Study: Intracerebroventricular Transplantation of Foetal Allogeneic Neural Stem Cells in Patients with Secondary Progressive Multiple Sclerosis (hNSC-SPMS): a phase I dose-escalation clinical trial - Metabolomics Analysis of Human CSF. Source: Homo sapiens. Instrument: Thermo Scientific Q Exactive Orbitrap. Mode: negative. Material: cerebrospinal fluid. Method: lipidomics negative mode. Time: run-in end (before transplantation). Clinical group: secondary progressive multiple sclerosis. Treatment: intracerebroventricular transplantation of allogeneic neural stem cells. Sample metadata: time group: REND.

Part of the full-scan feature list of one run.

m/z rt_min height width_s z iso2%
326.1881 4.62 1.9e4 63 - -
418.1959 4.62 1.4e4 41 - -
215.1286 4.62 8.6e3 15 - -
367.3584 4.62 8.3e3 5 - -
225.1494 4.62 7.6e3 4 - -
285.1134 4.62 6.8e3 4 - -
717.6139 4.63 9.5e3 4 - -
295.2282 4.63 6.6e3 4 - -
387.0266 4.64 4.1e4 33 - -
454.1723 4.64 1.4e4 28 - -
159.9045 4.64 1.0e4 4 - -
469.0296 4.64 2.4e4 31 - -
170.9104 4.64 1.1e4 41 - -
257.1759 4.64 1.0e4 11 - -
243.0534 4.64 8.8e3 18 - -
720.3471 4.64 8.7e3 7 - -
265.9473 4.65 1.3e4 32 - -
478.2170 4.65 1.2e4 23 - -
228.1109 4.65 9.5e3 7 - -
195.0770 4.65 7.8e3 6 - -
227.9730 4.65 7.2e3 3 - -
359.1502 4.66 1.3e4 21 - -
473.2185 4.66 1.1e4 13 - -
186.9240 4.66 8.8e3 3 - -
391.1921 4.66 8.4e3 8 - -
183.9302 4.67 1.9e4 53 - -
585.2859 4.67 9.4e3 12 - -
437.2090 4.67 3.7e4 57 - -
195.9690 4.67 9.8e3 21 - -
237.1244 4.67 7.4e3 5 - -
199.1084 4.68 9.0e3 6 - -
128.0341 4.68 7.5e3 6 - -
181.9521 4.69 1.9e4 31 - -
243.8994 4.69 2.7e4 27 - -
178.9423 4.69 2.7e4 44 - -
162.9645 4.69 2.3e4 37 - -
222.9520 4.69 2.1e4 45 - -
279.0396 4.69 1.8e4 10 - -
347.9740 4.69 1.3e4 6 - -
350.9482 4.69 1.3e4 2 - -
336.9326 4.69 1.1e4 3 - -
331.9965 4.69 1.0e4 2 - -
261.1458 4.69 9.0e3 3 - -
192.9581 4.70 1.0e5 31 - -
219.9773 4.70 7.9e4 27 - -
203.9995 4.70 5.6e4 32 - -
194.9551 4.70 3.4e4 30 - -
334.9704 4.70 3.0e4 3 - -
330.9838 4.70 2.9e4 3 - -
320.9547 4.70 2.8e4 3 - -
205.9614 4.70 2.2e4 43 - -
361.9899 4.70 2.2e4 3 - -
336.9678 4.70 1.8e4 3 - -
192.9943 4.70 1.6e4 33 - -
346.0123 4.70 1.1e4 3 - -
205.9973 4.70 1.1e4 16 - -
377.9675 4.70 9.7e3 2 - -
232.9979 4.70 9.6e3 10 - -
241.1193 4.70 7.5e3 3 - -
344.9994 4.71 9.5e4 3 1 14
176.9803 4.71 9.2e4 31 1 45
374.9926 4.71 7.1e4 3 - -
329.0220 4.71 6.0e4 3 1 30
220.9958 4.71 5.2e4 5 - -
360.9770 4.71 3.4e4 3 - -
379.0043 4.71 2.9e4 3 - -
315.0065 4.71 2.3e4 3 - -
394.9819 4.71 1.8e4 3 - -
364.9887 4.71 1.8e4 2 - -
341.1095 4.71 1.6e4 4 - -
247.0137 4.71 1.5e4 3 - -
427.0026 4.71 1.4e4 2 - -
171.0142 4.71 1.4e4 4 - -
304.9781 4.71 1.3e4 3 - -
320.9902 4.71 1.3e4 6 - -
317.0040 4.71 1.0e4 2 - -
224.9738 4.71 9.3e3 2 - -
222.9768 4.72 4.7e4 4 - -
441.0181 4.72 2.4e4 3 - -
210.9310 4.72 1.1e4 28 - -
434.2187 4.72 1.1e4 15 - -
392.9659 4.72 9.5e3 2 - -
223.9770 4.72 8.4e3 2 - -
269.0134 4.72 6.2e4 3 - -
238.9898 4.72 4.9e4 3 - -
224.0325 4.72 4.4e4 5 - -
237.9924 4.72 3.9e4 3 - -
284.9909 4.72 3.8e4 3 - -
157.0348 4.72 3.2e4 4 - -
243.9531 4.72 3.0e4 5 - -
303.0228 4.72 2.9e4 3 - -
194.9813 4.72 2.9e4 4 - -
254.9487 4.72 2.6e4 3 - -
386.9835 4.72 1.9e4 2 - -
425.0407 4.72 1.7e4 2 - -
289.0071 4.72 1.6e4 2 - -
254.9976 4.72 1.6e4 2 - -
376.9879 4.72 1.4e4 3 - -
258.9843 4.72 1.4e4 2 - -
212.9476 4.72 1.1e4 3 - -
